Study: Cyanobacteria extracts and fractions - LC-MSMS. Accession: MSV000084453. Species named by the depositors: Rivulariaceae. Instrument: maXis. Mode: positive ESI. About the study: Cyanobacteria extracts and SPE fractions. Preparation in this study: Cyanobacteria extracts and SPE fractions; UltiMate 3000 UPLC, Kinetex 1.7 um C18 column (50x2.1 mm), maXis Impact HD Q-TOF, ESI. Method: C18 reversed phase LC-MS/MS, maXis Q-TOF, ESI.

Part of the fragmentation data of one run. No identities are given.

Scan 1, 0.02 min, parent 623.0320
strong (>30%): 477.9854 540.0042 558.0146 623.0315
medium (5-30%): 269.9236 289.9312 329.9483 331.9442 351.9515 353.9475 393.9642 395.9609 413.9713 415.9669 455.9831 457.9796 475.9902 541.0058

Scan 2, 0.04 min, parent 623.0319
strong (>30%): 477.9852 540.0038 623.0316
medium (5-30%): 289.9316 331.9435 351.9516 393.9632 413.9708 415.9664 455.9830 457.9787 475.9898 541.0056 558.0149
weak (<5%): 329.9490 353.9471 395.9594

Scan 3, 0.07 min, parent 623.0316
strong (>30%): 477.9852 540.0041 623.0322
medium (5-30%): 331.9440 351.9521 393.9633 413.9694 415.9665 455.9823 457.9771 475.9897 541.0075 558.0157
weak (<5%): 289.9315 290.9168 329.9484 353.9479 559.0171

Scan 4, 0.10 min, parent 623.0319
strong (>30%): 477.9854 540.0038 623.0316
medium (5-30%): 289.9305 331.9449 351.9514 393.9639 413.9705 415.9680 455.9830 457.9796 475.9905 541.0070 558.0146
weak (<5%): 269.9228 353.9476 373.9562 395.9606

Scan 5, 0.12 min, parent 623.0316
strong (>30%): 477.9852 540.0043 623.0320
medium (5-30%): 331.9445 351.9507 393.9635 413.9707 415.9663 455.9834 475.9900 541.0063 558.0151
weak (<5%): 289.9310 353.9486 373.9564 395.9599 457.9792

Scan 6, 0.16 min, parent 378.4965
strong (>30%): 339.1835
medium (5-30%): 100.9448 115.9333 130.9776 180.9680 188.9004 311.1778 313.1951 340.1832 355.1704 357.1982 358.1990 376.2063

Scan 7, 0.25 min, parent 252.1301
strong (>30%): 104.0802
medium (5-30%): 132.0783 252.1302
weak (<5%): 72.9972 105.0843 133.0812

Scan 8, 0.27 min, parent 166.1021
strong (>30%): 91.0267 103.0274 121.0401
medium (5-30%): 77.0074 93.0413 95.0228 102.9425 104.0315 105.0218 108.0548 110.0341 122.0428 124.0510 125.0593 126.0667
weak (<5%): 107.0466 119.0006 151.0566

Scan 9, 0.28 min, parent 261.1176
strong (>30%): 83.9802 101.9930 120.0052 261.1172
medium (5-30%): 84.9814 85.9776 102.9941 103.9897 121.0077 122.0029 125.0115 141.0321 143.0230 154.9111 214.0006
weak (<5%): 192.0336 195.9898 215.0019

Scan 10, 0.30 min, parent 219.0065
strong (>30%): 83.9801 101.9930 120.0056
medium (5-30%): 84.9820 85.9783 103.9916 105.0434 121.0072 121.0402 130.0411 132.0604 143.0234 144.0568 172.0807 201.1203
weak (<5%): 79.0251 122.0030 171.0784

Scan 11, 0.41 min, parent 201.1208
strong (>30%): 171.0716 172.0783
medium (5-30%): 130.0479 143.0490 143.9620 144.0554 157.0558 173.0795 176.9644 184.0961 185.0878 186.0965 194.9758
weak (<5%): 84.9321 99.9229 115.9559 156.0454

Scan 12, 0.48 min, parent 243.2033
strong (>30%): 95.0584 183.1687 184.1498
medium (5-30%): 67.0205 72.0495 84.9307 88.0466 93.0427 96.0610 97.0480 114.0768 162.9491 172.0577 176.9624 180.9665 185.1555 226.1767 243.2031

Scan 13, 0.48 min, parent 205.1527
strong (>30%): 105.0428 205.1529
medium (5-30%): 74.0647 77.0072 79.0249 84.9305 103.0286 106.0460
weak (<5%): 101.0812 105.0182 143.9734 146.9079 156.9507 172.9425

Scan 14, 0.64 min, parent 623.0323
strong (>30%): 540.0046 623.0317
medium (5-30%): 289.9324 331.9447 351.9512 393.9641 413.9703 415.9663 455.9823 475.9900 477.9853 541.0062 558.0165
weak (<5%): 269.9242 457.9792

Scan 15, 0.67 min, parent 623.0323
strong (>30%): 477.9858 540.0044 558.0154 623.0313
medium (5-30%): 289.9327 331.9451 351.9509 393.9640 413.9712 415.9660 455.9841 457.9792 475.9895 541.0066
weak (<5%): 291.9271 353.9475 373.9565 395.9595

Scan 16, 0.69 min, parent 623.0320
strong (>30%): 477.9861 540.0042 623.0318
medium (5-30%): 331.9433 351.9519 393.9641 413.9707 415.9665 455.9819 457.9775 475.9898 541.0070 558.0143
weak (<5%): 289.9327 333.9409 353.9465 395.9622 478.9864

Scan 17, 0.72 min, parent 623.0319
strong (>30%): 477.9854 540.0042 623.0324
medium (5-30%): 289.9318 331.9435 351.9510 353.9476 393.9636 413.9706 415.9667 455.9828 475.9899 541.0056 558.0155
weak (<5%): 269.9233 290.9153 457.9783

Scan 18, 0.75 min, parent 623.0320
strong (>30%): 477.9862 540.0037 623.0314
medium (5-30%): 289.9308 331.9439 351.9514 393.9636 413.9719 415.9656 455.9829 457.9779 475.9893 541.0074 558.0150
weak (<5%): 269.9234 353.9478 373.9575 395.9591

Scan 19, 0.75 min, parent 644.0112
strong (>30%): 644.0117
medium (5-30%): 136.9518 226.8985 313.2014 325.2068 327.2229 341.2019 540.8967 602.0243

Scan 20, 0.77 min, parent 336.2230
strong (>30%): 105.0434 336.2231
weak (<5%): 79.0249 103.0259 106.0477 122.0450 134.0734 147.0939 148.9931 150.9829 170.0810 172.0914 175.1268 185.0985 186.1060 197.9401 214.1426 284.8705

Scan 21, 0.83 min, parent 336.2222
strong (>30%): 105.0436 336.2248
medium (5-30%): 121.0795 146.0790 159.0930 172.0933
weak (<5%): 106.0442 131.0621 134.9325 150.9846 158.0839 162.9554 171.0960 186.1059 220.9498

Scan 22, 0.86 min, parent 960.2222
strong (>30%): 339.1860 644.0104
medium (5-30%): 340.1833 341.2000 342.2064 357.1963 622.0372 645.0171
weak (<5%): 239.0766 299.0478 343.2167 344.2270 358.2028 431.0804 544.7739 880.6528

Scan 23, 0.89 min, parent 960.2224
strong (>30%): 339.1828 644.0110
medium (5-30%): 340.1887 341.1984 342.2041 357.1876 645.0160
weak (<5%): 420.1479 613.7999 723.1653

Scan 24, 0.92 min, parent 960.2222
strong (>30%): 339.1848 341.1998 644.0107
medium (5-30%): 243.0649 299.0520 340.1869 342.2090 343.2183 357.1934 645.0117
weak (<5%): 358.2014 381.2062 420.1635 804.3582

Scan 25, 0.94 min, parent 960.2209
strong (>30%): 339.1819 341.2008 644.0085
medium (5-30%): 288.9070 340.1868 342.2022 343.2118 357.1968 420.1591 645.0144
weak (<5%): 268.1082 299.0526 355.0601 358.1888 622.0253 945.4315

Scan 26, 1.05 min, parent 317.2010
strong (>30%): 84.9314 133.0773 162.9530
medium (5-30%): 105.0431 119.0595 131.0604 143.0629 145.0789 147.0581 159.0959 161.0769 173.1106 175.0917 180.9643 197.1145 198.9768 199.1303 229.1802

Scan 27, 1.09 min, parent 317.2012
strong (>30%): 119.0609 162.9525 180.9650
medium (5-30%): 84.9307 105.0434 107.0579 121.0761 131.0619 133.0798 135.0572 145.0789 161.0737 163.0917 169.0806 173.1133 175.0914 177.0730 198.9775

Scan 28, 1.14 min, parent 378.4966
strong (>30%): 339.1840
medium (5-30%): 99.0549 100.9753 115.9360 130.9773 147.0938 148.9913 149.0754 162.9593 171.0961 178.9248 180.9672 240.8929 256.0782 335.1696 340.1971 357.1984 376.2047

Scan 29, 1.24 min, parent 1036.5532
strong (>30%): 1036.5529
medium (5-30%): 420.1833 1018.5424 1019.5422 1020.5387
weak (<5%): 150.0695 226.9314 243.1017 300.0503 340.1823 355.0626 356.0660 421.1873 438.2557 482.2616 644.0091 990.5418 1034.5509

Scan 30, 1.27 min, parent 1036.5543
strong (>30%): 1036.5532
medium (5-30%): 1018.5441 1019.5441 1020.5582
weak (<5%): 140.0454 243.1023 299.0511 324.1629 359.0193 420.1841 421.1842 644.0070 716.4010 759.4088 974.5226 975.5232 991.5450 992.5354
